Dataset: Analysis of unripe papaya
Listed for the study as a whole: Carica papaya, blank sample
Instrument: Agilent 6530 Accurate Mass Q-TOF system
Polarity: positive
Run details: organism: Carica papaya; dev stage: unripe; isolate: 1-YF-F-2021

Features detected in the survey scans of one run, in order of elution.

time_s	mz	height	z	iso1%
343	125.987	3.5e3	-	-
343	143.003	2.2e3	-	-
345	182.980	1.9e3	-	-
351	182.979	1.7e3	-	-
352	111.010	2.6e3	-	-
352	182.981	1.8e3	-	-
353	122.964	2.1e3	-	-
354	175.975	1.6e3	-	-
355	182.977	1.7e3	-	-
355	125.986	4.1e3	-	-
355	111.010	2.5e3	-	-
355	158.002	2.7e3	-	-
355	151.949	2.2e3	-	-
358	122.963	2.1e3	-	-
358	153.949	1.8e3	-	-
359	128.952	1.6e3	-	-
359	97.968	3.7e3	-	-
361	182.980	1.8e3	-	-
362	96.961	1.9e3	-	-
363	127.025	5.7e3	-	-
365	122.965	2.1e3	-	-
366	158.001	2.8e3	-	-
369	149.953	3.3e3	-	-
370	151.950	1.8e3	-	-
371	182.981	1.9e3	-	-
374	182.978	1.9e3	-	-
375	143.001	2.6e3	-	-
375	96.962	1.8e3	-	-
377	152.039	1.6e3	-	-
378	151.949	2.0e3	-	-
378	182.980	1.8e3	-	-
381	142.999	2.5e3	-	-
381	182.979	1.8e3	-	-
383	149.953	3.5e3	-	-
386	143.002	2.1e3	-	-
387	182.979	2.0e3	-	-
388	168.050	4.1e3	-	-
389	223.989	1.7e3	-	-
391	128.950	1.9e3	-	-
392	149.952	3.2e3	-	-
392	152.035	1.6e3	-	-
393	130.965	2.1e3	-	-
395	143.001	2.8e3	-	-
397	220.117	4.2e3	-	-
399	220.116	3.0e3	1	23
404	149.954	2.8e3	-	-
404	182.980	1.9e3	-	-
405	158.002	3.1e3	-	-
407	112.005	2.3e3	-	-
407	151.948	1.6e3	-	-
408	111.010	2.6e3	-	-
410	182.981	2.0e3	-	-
410	168.050	3.7e3	-	-
411	128.952	2.0e3	-	-
412	149.953	3.3e3	-	-
414	232.980	1.6e3	-	-
416	158.002	3.2e3	-	-
419	143.001	2.7e3	-	-
419	151.950	2.0e3	-	-
419	128.950	1.7e3	-	-
420	140.955	1.7e3	-	-
425	130.966	2.0e3	-	-
425	96.961	1.7e3	-	-
425	143.002	2.6e3	-	-
426	182.979	1.9e3	-	-
427	153.948	1.6e3	-	-
427	111.010	2.5e3	-	-
428	130.965	1.8e3	-	-
428	129.022	1.6e3	-	-
429	97.969	3.8e3	-	-
430	182.981	1.7e3	-	-
430	143.000	2.2e3	-	-
432	151.947	1.8e3	-	-
433	151.950	1.9e3	-	-
436	151.949	2.0e3	-	-
436	158.001	2.8e3	-	-
438	182.981	1.7e3	-	-
439	125.986	4.1e3	-	-
442	128.951	1.8e3	-	-
442	152.037	1.6e3	-	-
445	151.948	1.9e3	-	-
446	130.965	2.2e3	-	-
447	143.000	2.8e3	-	-
448	143.003	2.8e3	-	-
448	182.980	2.0e3	-	-
448	140.956	1.6e3	-	-
449	923.013	2.5e3	-	-
449	232.980	1.8e3	-	-
449	168.049	3.5e3	-	-
450	182.979	2.0e3	-	-
450	151.948	1.6e3	-	-
451	128.950	1.7e3	-	-
452	182.981	2.1e3	-	-
454	143.000	2.6e3	-	-
457	182.978	1.7e3	-	-
463	168.050	3.5e3	-	-
466	182.979	2.0e3	-	-
468	149.952	3.5e3	-	-
469	182.982	1.7e3	-	-
469	157.999	2.5e3	-	-
470	151.950	2.1e3	-	-
470	142.998	2.2e3	-	-
478	151.035	5.6e3	-	-
478	143.000	2.9e3	-	-
480	182.978	1.9e3	-	-
480	153.949	1.7e3	-	-
481	158.002	2.7e3	-	-
481	182.981	1.7e3	-	-
482	232.979	1.7e3	-	-
485	151.947	1.8e3	-	-
486	232.981	1.7e3	-	-
487	168.049	3.9e3	-	-
487	128.952	1.7e3	-	-
487	97.969	3.8e3	-	-
490	158.002	2.8e3	-	-
491	232.979	1.6e3	-	-
491	149.952	3.8e3	-	-
498	168.050	3.8e3	-	-
506	232.982	1.6e3	-	-
506	182.977	1.8e3	-	-
511	182.980	2.2e3	-	-
511	152.036	1.6e3	-	-
513	232.979	1.7e3	-	-
515	151.949	2.6e3	-	-
516	143.002	2.4e3	-	-
518	128.951	2.0e3	-	-
520	130.964	1.8e3	-	-
522	158.001	2.8e3	-	-
525	130.965	2.3e3	-	-
526	143.001	2.6e3	-	-
526	130.966	1.8e3	-	-
526	122.964	1.9e3	-	-
527	151.949	2.2e3	-	-
531	182.980	2.1e3	-	-
532	151.947	2.0e3	-	-
533	182.975	1.9e3	-	-
535	140.954	1.6e3	-	-
536	149.952	3.9e3	-	-
538	232.979	1.6e3	-	-
539	142.999	2.8e3	-	-
540	112.006	2.7e3	-	-
541	128.951	1.8e3	-	-
543	143.002	2.5e3	-	-
545	182.978	1.8e3	-	-
545	151.949	2.1e3	-	-
546	84.958	3.4e3	-	-
546	112.004	2.1e3	-	-
548	158.001	2.4e3	-	-
548	128.025	1.6e3	-	-
548	111.010	2.8e3	-	-
549	112.007	2.6e3	-	-
549	142.999	2.5e3	-	-
549	182.981	1.6e3	-	-
550	128.951	1.6e3	-	-
550	129.022	1.6e3	-	-
551	84.960	4.0e3	-	-
555	143.001	2.8e3	-	-
555	232.978	1.6e3	-	-
557	182.978	1.7e3	-	-
557	125.986	4.2e3	-	-
561	182.978	1.7e3	-	-
562	473.053	2.0e3	1	30
562	182.981	1.7e3	-	-
563	122.961	1.7e3	-	-
564	330.100	3.0e3	1	27
565	370.232	2.2e3	-	-
565	169.051	2.0e3	-	-
567	128.952	1.6e3	-	-
568	432.026	3.6e3	1	31
571	121.051	4.4e3	-	-
571	182.981	2.0e3	-	-
572	152.039	1.9e3	-	-
572	153.949	1.8e3	-	-
573	158.001	2.7e3	-	-
576	121.051	4.8e3	-	-
578	158.001	2.6e3	-	-
579	151.036	5.1e3	-	-
579	122.964	2.2e3	-	-
580	370.233	3.2e3	-	-
581	130.967	1.7e3	-	-
582	96.961	2.0e3	-	-
582	232.980	1.6e3	-	-
584	157.999	2.2e3	-	-
584	182.980	2.0e3	-	-
585	122.963	2.0e3	-	-
585	128.949	1.7e3	-	-
586	111.009	2.6e3	-	-
587	168.049	4.2e3	-	-
589	182.975	1.7e3	-	-
589	149.952	3.7e3	-	-
589	122.965	1.7e3	-	-
592	370.231	2.0e3	-	-
593	84.960	3.9e3	-	-
593	232.981	1.8e3	-	-
594	140.954	2.1e3	-	-
595	182.978	2.1e3	-	-
597	96.961	1.8e3	-	-
599	153.947	1.6e3	-	-
601	158.001	2.6e3	-	-
601	182.979	2.4e3	-	-
601	232.979	1.6e3	-	-
602	143.000	2.5e3	-	-
604	111.009	3.1e3	-	-
605	112.006	2.4e3	-	-
606	151.034	5.6e3	-	-
606	158.001	2.1e3	-	-
607	153.949	1.9e3	-	-
607	128.950	1.8e3	-	-
608	182.981	2.1e3	-	-
610	125.982	3.5e3	-	-
610	122.963	2.0e3	-	-
610	182.976	2.0e3	-	-
613	130.965	2.2e3	-	-
614	168.049	4.0e3	-	-
614	158.000	2.4e3	-	-
615	149.950	3.8e3	-	-
616	182.975	2.1e3	-	-
617	151.949	2.6e3	1	20
618	149.954	3.5e3	-	-
620	125.985	3.9e3	-	-
620	149.952	3.9e3	-	-
620	168.049	3.7e3	-	-
621	112.006	2.8e3	-	-
622	96.961	1.8e3	-	-
623	143.000	2.6e3	-	-
623	111.007	2.4e3	-	-
624	182.974	2.1e3	-	-
625	97.968	4.0e3	-	-
625	149.950	3.1e3	-	-
625	128.024	1.9e3	-	-
625	122.963	1.8e3	-	-
625	128.951	1.7e3	-	-
626	130.967	1.6e3	-	-
628	168.050	3.6e3	-	-
628	232.979	1.6e3	-	-
628	130.966	1.9e3	-	-
629	129.021	1.7e3	-	-
629	111.009	2.9e3	-	-
631	182.981	1.9e3	-	-
632	143.000	2.7e3	-	-
632	122.964	1.8e3	-	-
632	151.947	2.0e3	-	-
632	232.977	1.6e3	-	-
633	125.985	4.0e3	-	-
633	128.949	1.7e3	-	-
635	149.953	3.4e3	-	-
636	151.949	1.8e3	-	-
637	130.964	1.9e3	-	-
638	125.984	3.7e3	-	-
638	182.976	2.1e3	-	-
638	96.960	1.8e3	-	-
639	122.963	1.9e3	-	-
639	149.950	3.3e3	-	-
639	152.036	1.6e3	-	-
640	130.966	2.1e3	-	-
641	140.955	1.7e3	-	-
641	232.981	1.6e3	-	-
642	182.979	2.2e3	-	-
642	112.006	2.6e3	-	-
642	122.961	2.0e3	-	-
643	96.958	1.6e3	-	-
643	125.985	3.8e3	-	-
643	151.947	1.8e3	-	-
645	149.952	3.6e3	-	-
646	143.000	2.5e3	-	-
647	122.964	1.9e3	-	-
647	96.961	1.8e3	-	-
648	143.002	2.7e3	-	-
648	130.966	2.0e3	-	-
649	151.035	5.7e3	-	-
649	111.009	2.5e3	-	-
650	923.013	2.3e3	-	-
653	158.001	2.8e3	-	-
653	128.953	1.6e3	-	-
654	96.962	2.1e3	-	-
654	121.051	3.1e3	-	-
655	151.950	2.1e3	-	-
656	84.960	3.9e3	-	-
657	112.007	2.7e3	-	-
657	128.951	1.6e3	-	-
658	96.960	1.7e3	-	-
658	122.962	1.8e3	-	-
659	143.001	3.0e3	-	-
660	111.010	2.7e3	-	-
663	128.024	1.7e3	-	-
666	153.949	1.7e3	-	-
666	182.978	2.1e3	-	-
666	112.006	2.5e3	-	-
667	157.999	2.2e3	-	-
669	121.051	4.0e3	-	-
670	232.979	1.6e3	-	-
672	140.954	1.7e3	-	-
672	97.969	3.9e3	-	-
672	175.975	1.7e3	-	-
673	143.002	2.5e3	-	-
674	158.002	2.0e3	-	-
674	182.979	2.3e3	-	-
674	151.947	2.1e3	-	-
674	111.009	2.5e3	-	-
676	130.963	2.1e3	-	-
676	151.949	2.0e3	-	-
679	175.975	1.7e3	-	-
680	140.956	1.7e3	-	-
680	130.965	2.0e3	-	-
683	128.952	1.7e3	-	-
684	223.989	1.6e3	-	-
684	97.968	3.9e3	-	-
685	122.964	2.0e3	-	-
685	111.010	2.7e3	-	-
687	182.979	2.3e3	-	-
688	151.947	1.8e3	-	-
688	140.956	1.6e3	-	-
690	128.948	1.6e3	-	-
690	152.037	1.6e3	-	-
691	175.976	1.6e3	-	-
692	140.952	1.8e3	-	-
692	96.961	2.0e3	-	-
696	121.051	4.0e3	-	-
697	125.984	3.4e3	-	-
697	149.043	1.6e3	-	-
698	152.035	1.7e3	-	-
699	182.982	1.9e3	-	-
703	96.960	1.8e3	-	-
703	140.957	1.6e3	-	-
703	112.006	2.8e3	-	-
704	125.984	3.8e3	-	-
704	111.009	2.7e3	-	-
704	143.002	2.6e3	-	-
705	151.948	2.0e3	-	-
706	140.954	1.8e3	-	-
706	158.002	2.3e3	-	-
709	182.975	1.8e3	-	-
710	151.951	2.1e3	-	-
711	182.979	1.8e3	-	-
714	130.965	2.2e3	-	-
715	182.976	1.6e3	-	-
718	182.979	1.9e3	-	-
718	152.036	1.7e3	-	-
719	158.002	2.3e3	-	-
719	168.050	4.0e3	-	-
719	182.981	1.7e3	-	-
720	153.949	1.6e3	-	-
720	111.009	2.7e3	-	-
721	116.053	1.7e3	-	-
724	133.066	1.8e3	-	-
726	130.967	1.8e3	-	-
727	149.044	1.9e3	-	-
727	122.964	2.0e3	-	-
728	149.952	3.2e3	-	-
728	182.976	1.6e3	-	-
729	143.000	2.9e3	-	-
729	130.965	2.0e3	-	-
731	151.949	2.0e3	-	-
731	923.012	1.8e3	-	-
733	125.986	4.1e3	-	-
733	182.974	1.8e3	-	-
744	182.977	1.7e3	-	-
745	140.953	1.6e3	-	-
747	125.983	3.2e3	-	-
747	112.006	2.4e3	-	-
747	97.967	3.3e3	-	-
747	111.008	2.1e3	-	-
748	158.002	1.9e3	-	-
748	84.960	3.1e3	-	-
749	149.044	2.1e3	-	-
750	121.051	3.8e3	-	-
750	122.963	1.9e3	-	-
750	158.965	5.7e3	-	-
750	232.979	1.9e3	-	-
751	140.953	1.7e3	-	-
752	149.952	3.2e3	-	-
753	96.962	1.6e3	-	-
753	130.964	1.6e3	-	-
754	182.979	1.8e3	-	-
754	125.983	3.2e3	-	-
755	157.999	2.3e3	-	-
755	149.950	2.5e3	-	-
757	151.032	5.0e3	-	-
757	232.981	1.7e3	-	-
758	158.002	1.8e3	-	-
758	149.046	1.7e3	-	-
759	152.036	1.6e3	-	-
760	151.949	1.9e3	-	-
761	157.999	2.1e3	-	-
762	149.044	2.0e3	-	-
762	232.979	1.8e3	-	-
764	97.969	3.0e3	-	-
765	149.041	1.7e3	-	-
766	158.002	2.2e3	-	-
768	232.980	1.7e3	-	-
770	149.042	1.6e3	-	-
771	112.006	2.5e3	-	-
771	143.001	2.6e3	-	-
773	130.965	1.7e3	-	-
773	140.956	1.9e3	-	-
773	182.979	1.6e3	-	-
774	121.051	4.1e3	-	-
774	223.988	1.6e3	-	-
775	168.050	3.4e3	-	-
775	232.977	1.6e3	-	-
